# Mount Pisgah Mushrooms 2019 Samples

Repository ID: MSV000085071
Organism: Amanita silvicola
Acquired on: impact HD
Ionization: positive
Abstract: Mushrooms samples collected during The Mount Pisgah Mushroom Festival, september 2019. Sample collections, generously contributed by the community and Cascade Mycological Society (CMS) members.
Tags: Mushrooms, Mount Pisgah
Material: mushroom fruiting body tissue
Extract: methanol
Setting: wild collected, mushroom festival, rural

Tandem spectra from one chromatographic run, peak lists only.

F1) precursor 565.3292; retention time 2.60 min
213.105 / 100%, 310.164 / 97%, 311.167 / 18%, 86.065 / 17%, 230.122 / 16%, 195.093 / 15%, 110.043 / 15%, 197.110 / 14%, 157.074 / 13%, 136.051 / 13%

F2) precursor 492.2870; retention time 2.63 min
216.105 / 100%, 249.144 / 67%, 198.093 / 65%, 408.243 / 55%, 230.122 / 49%, 263.160 / 46%, 297.169 / 40%, 438.254 / 36%, 150.068 / 36%, 86.065 / 34%

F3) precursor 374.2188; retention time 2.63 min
215.121 / 100%, 197.109 / 68%, 86.065 / 53%, 132.076 / 30%, 129.040 / 22%, 196.125 / 21%, 110.042 / 13%, 102.025 / 12%, 214.136 / 12%, 159.069 / 11%

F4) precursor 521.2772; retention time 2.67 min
437.234 / 100%, 86.065 / 79%, 279.121 / 73%, 199.162 / 69%, 213.106 / 52%, 438.213 / 49%, 201.104 / 46%, 486.222 / 44%, 467.246 / 40%, 229.101 / 38%

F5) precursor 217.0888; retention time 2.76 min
155.047 / 100%, 111.016 / 84%, 173.059 / 48%, 83.017 / 45%, 101.030 / 29%, 113.032 / 22%, 127.049 / 19%, 178.029 / 13%, 105.042 / 11%, 132.022 / 9%

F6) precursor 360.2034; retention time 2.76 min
201.104 / 100%, 86.065 / 39%, 156.079 / 33%, 141.077 / 22%, 120.053 / 15%, 143.094 / 11%, 183.092 / 10%, 155.094 / 9%, 202.108 / 8%, 215.121 / 8%

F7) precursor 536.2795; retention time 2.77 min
230.122 / 100%, 452.234 / 88%, 293.137 / 80%, 321.133 / 50%, 164.084 / 46%, 482.246 / 44%, 212.110 / 31%, 339.146 / 31%, 194.098 / 28%, 464.235 / 26%

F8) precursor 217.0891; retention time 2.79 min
155.047 / 100%, 111.016 / 64%, 173.059 / 44%, 83.017 / 37%, 127.049 / 21%, 113.032 / 19%, 101.030 / 15%, 99.016 / 9%, 105.042 / 6%, 112.020 / 5%

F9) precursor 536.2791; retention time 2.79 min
230.122 / 100%, 452.235 / 94%, 293.137 / 91%, 321.134 / 50%, 164.084 / 46%, 482.246 / 43%, 301.143 / 41%, 339.147 / 37%, 159.069 / 37%, 318.170 / 34%

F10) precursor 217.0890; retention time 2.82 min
155.047 / 100%, 111.016 / 68%, 173.060 / 50%, 83.018 / 40%, 147.068 / 29%, 101.030 / 19%, 113.031 / 18%, 127.049 / 18%, 99.015 / 9%, 156.051 / 7%

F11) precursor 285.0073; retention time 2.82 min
108.016 / 100%, 155.988 / 84%, 92.019 / 77%, 129.991 / 11%, 217.078 / 8%, 110.032 / 7%, 109.019 / 6%, 156.991 / 4%, 65.005 / 4%, 93.022 / 4%

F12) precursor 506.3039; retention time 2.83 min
230.122 / 100%, 263.161 / 82%, 422.259 / 47%, 311.185 / 46%, 198.093 / 39%, 216.105 / 33%, 291.158 / 32%, 212.111 / 30%, 293.174 / 28%, 452.270 / 27%
